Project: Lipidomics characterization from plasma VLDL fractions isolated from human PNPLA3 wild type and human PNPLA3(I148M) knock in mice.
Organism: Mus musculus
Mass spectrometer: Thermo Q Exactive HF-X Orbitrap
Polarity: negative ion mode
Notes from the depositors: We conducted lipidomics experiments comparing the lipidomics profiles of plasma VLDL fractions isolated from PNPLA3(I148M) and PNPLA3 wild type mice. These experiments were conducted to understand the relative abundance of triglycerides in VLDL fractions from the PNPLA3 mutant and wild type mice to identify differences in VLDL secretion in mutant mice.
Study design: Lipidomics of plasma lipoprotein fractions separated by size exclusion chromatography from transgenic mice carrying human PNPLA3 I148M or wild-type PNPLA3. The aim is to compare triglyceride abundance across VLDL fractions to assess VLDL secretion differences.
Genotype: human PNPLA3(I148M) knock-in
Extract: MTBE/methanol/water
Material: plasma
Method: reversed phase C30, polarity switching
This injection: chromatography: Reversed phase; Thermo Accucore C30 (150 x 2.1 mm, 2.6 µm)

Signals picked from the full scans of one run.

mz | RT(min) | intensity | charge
608.3191 | 3.16 | 3.3e5 | -
249.0443 | 3.19 | 5.6e5 | -
286.0660 | 3.19 | 4.0e5 | -
573.3910 | 3.36 | 6.5e6 | 1
566.3471 | 3.36 | 3.0e6 | 1
572.3850 | 3.36 | 4.6e5 | -
249.0486 | 3.39 | 4.7e5 | -
350.8674 | 3.42 | 8.8e5 | -
356.9011 | 3.43 | 2.8e6 | 1
312.9111 | 3.43 | 1.0e6 | -
248.9010 | 3.43 | 5.4e5 | -
562.8746 | 3.43 | 4.2e5 | -
485.3386 | 3.49 | 2.1e6 | 1
249.0427 | 3.49 | 4.6e5 | -
248.8981 | 3.67 | 4.4e5 | -
249.0452 | 3.70 | 5.6e5 | -
248.9010 | 3.76 | 5.3e5 | -
249.0496 | 3.84 | 3.7e5 | -
337.9064 | 3.91 | 3.7e5 | -
249.0433 | 4.11 | 4.9e5 | -
248.9006 | 4.18 | 6.1e5 | -
249.0489 | 4.28 | 4.9e5 | -
248.8977 | 4.37 | 4.8e5 | -
568.3627 | 4.48 | 9.0e5 | 1
560.8763 | 4.52 | 9.8e5 | -
235.9261 | 4.58 | 8.4e6 | 1
231.9316 | 4.58 | 1.4e6 | -
207.9309 | 4.58 | 6.7e5 | -
248.9018 | 4.58 | 6.3e5 | -
233.9308 | 4.58 | 5.8e5 | -
249.0419 | 4.73 | 4.7e5 | -
352.2862 | 4.85 | 1.8e6 | 1
358.1073 | 4.89 | 4.3e5 | 1
568.3628 | 4.91 | 1.1e7 | 1
508.3414 | 4.92 | 4.1e5 | 1
572.8877 | 5.03 | 4.1e5 | 1
249.0501 | 5.04 | 4.0e5 | -
618.8679 | 5.05 | 3.5e5 | -
622.8616 | 5.07 | 3.4e5 | 1
606.8491 | 5.07 | 3.3e5 | 1
586.9035 | 5.08 | 4.0e5 | -
480.3103 | 5.13 | 4.6e5 | 1
248.8993 | 5.14 | 5.6e5 | -
248.9044 | 5.40 | 4.4e5 | -
248.8981 | 5.52 | 4.9e5 | -
210.8838 | 5.53 | 3.2e5 | -
249.0450 | 5.56 | 6.3e5 | -
249.0486 | 5.65 | 5.3e5 | -
249.0427 | 5.87 | 5.1e5 | -
248.9006 | 5.90 | 6.7e5 | -
249.0497 | 5.92 | 4.5e5 | -
248.9044 | 6.02 | 4.7e5 | -
248.9538 | 6.17 | 3.1e5 | -
249.0431 | 6.26 | 6.0e5 | -
248.9004 | 6.35 | 6.7e5 | -
618.8678 | 6.51 | 6.4e5 | 1
586.9036 | 6.51 | 6.1e5 | 1
584.9065 | 6.51 | 5.6e5 | -
574.8849 | 6.51 | 4.3e5 | 1
468.9420 | 6.51 | 4.1e5 | -
654.8259 | 6.51 | 3.8e5 | -
538.8612 | 6.51 | 3.8e5 | -
249.0472 | 6.53 | 7.1e5 | -
570.8907 | 6.53 | 7.0e5 | 1
504.9004 | 6.53 | 5.8e5 | -
518.9160 | 6.53 | 5.8e5 | 1
606.8493 | 6.53 | 5.6e5 | -
622.8619 | 6.53 | 5.3e5 | -
502.9034 | 6.53 | 5.1e5 | 1
516.9189 | 6.53 | 4.9e5 | 1
470.9391 | 6.53 | 4.4e5 | 1
536.9294 | 6.53 | 3.9e5 | 1
506.8970 | 6.53 | 3.7e5 | 1
656.8231 | 6.53 | 3.4e5 | -
226.9785 | 6.54 | 7.3e5 | -
248.9047 | 6.54 | 5.4e5 | -
552.8773 | 6.54 | 4.8e5 | 1
568.8932 | 6.54 | 3.6e5 | -
550.8806 | 6.54 | 3.5e5 | -
249.0444 | 6.60 | 7.6e5 | -
604.8518 | 6.66 | 4.9e5 | -
608.8464 | 6.67 | 3.9e5 | 1
813.5996 | 6.69 | 5.7e5 | 1
248.9005 | 6.82 | 8.2e5 | -
249.0420 | 6.95 | 6.2e5 | -
248.9035 | 7.00 | 7.2e5 | -
249.0488 | 7.00 | 6.2e5 | -
248.9538 | 7.08 | 4.0e5 | -
248.9407 | 7.14 | 3.2e5 | -
465.3048 | 7.20 | 7.5e6 | 1
248.9005 | 7.35 | 8.2e5 | -
745.6118 | 7.36 | 1.9e6 | 1
725.6427 | 7.36 | 4.7e5 | 1
249.0485 | 7.39 | 7.2e5 | -
248.9537 | 7.54 | 4.3e5 | -
248.9061 | 7.62 | 3.6e5 | -
249.0061 | 7.67 | 3.3e5 | -
479.3207 | 7.69 | 3.4e5 | 1
249.0455 | 7.71 | 8.5e5 | -
248.8970 | 7.76 | 4.6e5 | -
